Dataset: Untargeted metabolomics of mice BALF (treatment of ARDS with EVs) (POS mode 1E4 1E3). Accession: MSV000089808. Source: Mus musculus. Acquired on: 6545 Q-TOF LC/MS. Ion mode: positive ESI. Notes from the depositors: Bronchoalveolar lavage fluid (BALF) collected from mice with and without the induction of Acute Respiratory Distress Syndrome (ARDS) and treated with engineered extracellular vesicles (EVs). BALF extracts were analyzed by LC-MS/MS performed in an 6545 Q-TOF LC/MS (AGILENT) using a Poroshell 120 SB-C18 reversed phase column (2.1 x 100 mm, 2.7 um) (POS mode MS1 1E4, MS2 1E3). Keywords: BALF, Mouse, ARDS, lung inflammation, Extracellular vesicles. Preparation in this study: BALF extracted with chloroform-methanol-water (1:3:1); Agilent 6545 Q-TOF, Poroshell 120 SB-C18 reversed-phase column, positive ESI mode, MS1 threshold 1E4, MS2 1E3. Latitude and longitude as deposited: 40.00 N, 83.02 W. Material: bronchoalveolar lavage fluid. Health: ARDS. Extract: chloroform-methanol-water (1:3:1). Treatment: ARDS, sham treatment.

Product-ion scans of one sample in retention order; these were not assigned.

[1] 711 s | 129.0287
pk 109.025 13
pk 97.003 100
pk 84.959 14
pk 83.928 4
pk 76.999 12
pk 68.981 4
pk 59.929 10
pk 58.962 8
pk 56.942 22

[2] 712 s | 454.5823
pk 395.874 66
pk 372.849 65
pk 360.338 73
pk 293.172 70
pk 250.150 73
pk 249.991 68
pk 229.984 76
pk 197.098 87
pk 163.074 65
pk 133.083 100

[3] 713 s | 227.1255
pk 227.123 28
pk 194.935 20
pk 183.013 25
pk 162.908 19
pk 153.039 22
pk 150.918 32
pk 148.960 50
pk 136.928 21
pk 100.938 23
pk 84.959 100

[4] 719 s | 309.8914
pk 309.891 100
pk 299.906 1
pk 214.104 1

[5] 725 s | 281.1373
pk 281.136 100
pk 254.084 6
pk 235.124 12
pk 233.153 10
pk 230.970 9
pk 230.956 17
pk 228.882 8
pk 212.944 6
pk 93.068 12
pk 81.069 14

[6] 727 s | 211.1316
pk 192.933 28
pk 190.944 54
pk 178.960 100
pk 174.879 28
pk 162.982 25
pk 150.944 47
pk 147.120 33
pk 109.098 30
pk 95.082 30
pk 91.054 36

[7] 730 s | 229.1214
pk 176.001 45
pk 171.905 100
pk 159.039 43
pk 153.059 14
pk 146.932 22
pk 139.061 58
pk 129.047 92
pk 116.946 20
pk 86.956 42
pk 51.938 60

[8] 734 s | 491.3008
pk 491.300 100
pk 309.194 3
pk 308.182 5
pk 287.176 9
pk 267.166 4
pk 265.165 6
pk 177.112 5
pk 161.120 2
pk 133.086 4
pk 89.058 7

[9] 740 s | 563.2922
pk 548.952 8
pk 548.627 21
pk 548.290 86
pk 547.956 100
pk 541.967 8
pk 533.621 16
pk 533.279 29
pk 518.940 8
pk 474.577 11
pk 233.071 23

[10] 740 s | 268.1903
pk 268.186 24
pk 250.913 5
pk 250.111 13
pk 236.163 100
pk 217.940 11
pk 208.138 5
pk 204.891 9
pk 190.027 11
pk 175.029 6
pk 133.060 8

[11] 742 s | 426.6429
pk 422.212 52
pk 416.967 42
pk 415.457 96
pk 415.199 47
pk 410.213 100
pk 407.871 52
pk 404.793 52
pk 323.850 97
pk 213.150 43
pk 209.111 96

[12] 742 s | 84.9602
pk 84.960 100
pk 57.336 9
pk 56.963 19

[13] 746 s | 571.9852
pk 571.984 100
pk 557.313 3
pk 552.630 1
pk 543.086 1
pk 512.942 2
pk 498.911 1
pk 188.100 1
pk 144.073 1
pk 133.056 1
pk 89.059 1

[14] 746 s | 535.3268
pk 535.327 100
pk 515.283 4
pk 513.107 2
pk 450.779 4
pk 309.198 3
pk 287.178 3
pk 265.167 4
pk 135.103 3
pk 133.086 2
pk 89.059 2

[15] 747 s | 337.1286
pk 337.127 100
pk 301.114 10
pk 293.804 7
pk 275.200 6
pk 268.918 8
pk 265.106 42
pk 263.058 7
pk 254.871 8
pk 167.031 11
pk 84.958 9

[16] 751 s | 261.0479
pk 217.055 100
pk 215.971 4
pk 160.993 15
pk 117.002 6
pk 113.028 59
pk 111.011 3
pk 83.019 8
pk 56.963 5

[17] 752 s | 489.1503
pk 425.896 6
pk 341.121 9
pk 267.061 100
pk 266.923 5
pk 223.071 5
pk 211.000 8
pk 193.107 5
pk 149.022 22
pk 119.046 15
pk 62.983 6

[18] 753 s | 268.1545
pk 236.162 85
pk 236.098 37
pk 218.931 58
pk 197.902 100
pk 196.996 66
pk 152.059 37
pk 149.023 63
pk 148.075 61
pk 102.098 30
pk 80.947 52

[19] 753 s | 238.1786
pk 192.887 59
pk 164.044 13
pk 142.982 14
pk 120.041 19
pk 96.076 36
pk 57.068 100

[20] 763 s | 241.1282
pk 223.203 9
pk 204.930 46
pk 199.071 40
pk 176.949 10
pk 165.107 13
pk 123.077 68
pk 102.057 100
pk 83.011 35
pk 57.068 39
pk 56.966 43

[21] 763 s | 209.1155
pk 209.117 64
pk 190.939 75
pk 162.051 100
pk 145.012 50
pk 139.016 39
pk 130.949 86
pk 119.049 34
pk 84.961 49
pk 83.087 46
pk 56.962 50

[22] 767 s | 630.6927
pk 630.689 100
pk 624.710 5
pk 620.160 1
pk 612.921 1
pk 609.342 3
pk 608.986 3
pk 586.616 1
pk 569.031 2
pk 508.384 3
pk 505.253 2

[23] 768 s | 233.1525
pk 233.152 20
pk 192.114 22
pk 183.065 9
pk 182.092 14
pk 178.947 15
pk 169.054 100
pk 149.057 48
pk 129.001 22
pk 121.026 13
pk 108.024 41

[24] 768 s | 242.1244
pk 216.148 10
pk 210.125 55
pk 209.951 62
pk 196.881 83
pk 192.931 9
pk 192.004 100
pk 191.937 72
pk 170.048 19
pk 151.922 51
pk 114.155 14

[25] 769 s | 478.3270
pk 478.326 100
pk 447.056 1
pk 445.040 1
pk 439.882 1
pk 435.653 2
pk 375.223 2
pk 273.836 2
pk 193.048 2
pk 89.058 2
pk 76.076 1

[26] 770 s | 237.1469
pk 237.146 75
pk 218.936 47
pk 204.887 53
pk 193.087 54
pk 190.944 57
pk 172.939 100
pk 161.945 53
pk 146.964 68
pk 133.022 82
pk 84.960 50

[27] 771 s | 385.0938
pk 385.092 100
pk 348.838 16
pk 341.066 53
pk 299.121 17
pk 253.104 12
pk 237.071 15
pk 225.099 13
pk 214.916 15
pk 130.086 22
pk 72.044 26

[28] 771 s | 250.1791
pk 250.181 100
pk 232.048 3
pk 232.029 7
pk 218.978 7
pk 218.032 1
pk 218.002 6
pk 217.922 3
pk 204.988 2
pk 203.986 3
pk 172.990 4

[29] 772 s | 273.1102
pk 273.110 84
pk 236.999 63
pk 224.004 52
pk 193.896 99
pk 191.106 55
pk 186.125 50
pk 140.896 65
pk 87.099 84
pk 84.961 100
pk 83.084 47

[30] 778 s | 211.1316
pk 174.966 32
pk 166.956 26
pk 166.934 34
pk 165.024 25
pk 160.972 86
pk 151.076 29
pk 144.006 100
pk 135.117 52
pk 111.046 33
pk 109.103 49

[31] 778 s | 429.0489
pk 429.052 60
pk 413.081 4
pk 397.023 100
pk 396.964 4
pk 396.907 3
pk 396.870 5
pk 193.050 4

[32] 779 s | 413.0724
pk 381.048 100
pk 349.122 15
pk 348.839 13
pk 337.021 56
pk 323.203 13
pk 308.272 14
pk 275.093 10
pk 252.039 9
pk 219.174 16
pk 217.006 16

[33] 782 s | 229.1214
pk 212.065 65
pk 165.003 7
pk 164.972 5
pk 164.922 100
pk 150.100 65
pk 108.050 22

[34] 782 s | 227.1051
pk 227.105 91
pk 196.974 15
pk 194.969 16
pk 177.030 29
pk 162.971 62
pk 162.948 16
pk 145.066 13
pk 110.897 7
pk 84.958 28
pk 83.084 100

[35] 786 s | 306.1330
pk 274.099 100
pk 256.089 25
pk 244.250 22
pk 244.047 23
pk 243.050 17
pk 232.065 22
pk 230.911 19
pk 137.028 33
pk 57.068 19
pk 55.053 28

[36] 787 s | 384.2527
pk 353.104 13
pk 348.177 12
pk 343.311 12
pk 320.018 15
pk 241.104 18
pk 227.105 100
pk 210.149 23
pk 180.136 78
pk 158.158 15
pk 88.976 22

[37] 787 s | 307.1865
pk 307.190 100
pk 289.076 18
pk 275.097 28
pk 257.088 23
pk 247.163 10
pk 243.066 16
pk 215.072 8
pk 169.047 7
pk 167.140 6
pk 109.098 6

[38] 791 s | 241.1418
pk 241.138 100
pk 222.928 9
pk 191.901 50
pk 190.941 40
pk 185.956 28
pk 176.948 42
pk 125.098 5
pk 111.081 46
pk 81.068 16
pk 72.078 81

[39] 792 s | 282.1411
pk 282.138 100
pk 265.131 4
pk 264.128 21
pk 250.178 41
pk 241.004 5
pk 238.148 8
pk 166.144 5
pk 87.042 4
pk 84.959 4
pk 55.052 6

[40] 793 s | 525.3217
pk 525.322 67
pk 283.139 3
pk 282.207 15
pk 282.138 100
pk 266.171 10

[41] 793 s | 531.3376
pk 512.335 11
pk 512.260 10
pk 511.333 91
pk 288.155 100
pk 269.876 7
pk 266.173 42
pk 199.123 7
pk 188.105 8
pk 178.116 6
pk 89.058 25

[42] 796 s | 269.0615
pk 269.060 68
pk 237.020 49
pk 236.947 47
pk 218.936 100
pk 204.886 49
pk 180.910 70
pk 167.105 66
pk 157.002 64
pk 130.888 41
pk 88.953 47

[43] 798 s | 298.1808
pk 266.161 49
pk 252.164 100
pk 251.862 35
pk 250.167 39
pk 249.005 35
pk 242.057 44
pk 234.954 28
pk 206.060 64
pk 179.109 29
pk 57.068 40

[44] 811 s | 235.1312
pk 216.936 100
pk 203.093 5
pk 203.058 33
pk 188.947 14
pk 188.902 40
pk 178.955 20
pk 175.113 16
pk 158.954 20
pk 122.058 18
pk 100.991 19

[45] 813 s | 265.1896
pk 265.189 100
pk 247.168 3
pk 232.964 3
pk 232.892 5
pk 232.848 2
pk 224.890 5
pk 221.138 8
pk 219.176 2
pk 198.979 3
pk 133.088 8

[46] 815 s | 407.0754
pk 375.215 52
pk 374.958 50
pk 371.105 53
pk 347.184 50
pk 319.218 66
pk 254.251 81
pk 229.105 49
pk 211.992 66
pk 100.109 100
pk 80.052 52

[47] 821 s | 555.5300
pk 555.530 78
pk 282.262 100
pk 281.264 6
pk 256.264 11

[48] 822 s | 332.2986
pk 332.298 90
pk 314.281 5
pk 300.270 6
pk 287.004 5
pk 282.261 100
pk 274.274 7
pk 256.264 11
pk 114.072 5
pk 102.092 4

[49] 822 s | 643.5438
pk 607.524 72
pk 370.275 82
pk 369.275 9
pk 344.285 7
pk 326.267 31
pk 301.278 10
pk 300.273 15
pk 283.261 15
pk 282.261 100
pk 274.274 22

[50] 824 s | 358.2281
pk 358.228 35
pk 312.222 100
pk 310.208 14
pk 294.213 3
pk 280.196 3
pk 264.163 11
pk 142.017 4

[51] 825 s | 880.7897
pk 880.796 39
pk 862.776 27
pk 832.650 9
pk 607.526 7
pk 581.524 57
pk 326.285 20
pk 283.264 20
pk 282.260 100
pk 281.269 15
pk 71.084 8

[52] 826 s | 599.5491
pk 599.555 61
pk 326.288 22
pk 300.270 4
pk 283.265 4
pk 282.261 100

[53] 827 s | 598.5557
pk 598.557 100
pk 593.551 4
pk 580.524 1
pk 533.822 2
pk 417.469 1
pk 396.215 2
pk 390.217 4
pk 365.423 2
pk 282.261 3
pk 89.057 2

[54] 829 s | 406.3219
pk 388.315 19
pk 362.325 9
pk 344.298 98
pk 300.290 100
pk 257.268 11
pk 256.264 45
pk 249.134 8
pk 146.116 8
pk 138.997 10
pk 83.087 8

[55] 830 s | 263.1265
pk 263.126 68
pk 231.014 42
pk 217.156 41
pk 207.137 38
pk 203.086 45
pk 190.994 50
pk 156.892 98
pk 124.988 44
pk 84.959 100
pk 71.050 53

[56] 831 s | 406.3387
pk 388.323 13
pk 344.308 23
pk 326.287 4
pk 301.295 3
pk 300.292 100
pk 257.966 4
pk 256.265 34
pk 189.136 3
pk 58.065 4

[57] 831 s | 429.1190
pk 429.119 100
pk 385.305 3
pk 385.093 50
pk 385.051 2
pk 341.067 13
pk 261.121 3
pk 241.192 3
pk 219.108 3
pk 193.049 8
pk 86.095 2

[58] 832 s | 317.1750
pk 300.290 5
pk 299.161 33
pk 281.262 11
pk 280.930 5
pk 256.264 100
pk 150.115 4
pk 109.064 4
pk 88.076 25
pk 85.101 4
pk 84.959 4

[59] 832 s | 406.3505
pk 406.351 100
pk 388.318 3
pk 374.167 1
pk 344.315 14
pk 308.148 2
pk 301.290 1
pk 300.291 25
pk 256.263 2
pk 212.236 1
pk 132.104 2

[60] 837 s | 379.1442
pk 347.028 31
pk 333.140 40
pk 317.145 28
pk 315.130 50
pk 271.140 67
pk 255.104 27
pk 206.100 34
pk 109.100 26
pk 84.961 100
pk 58.064 23
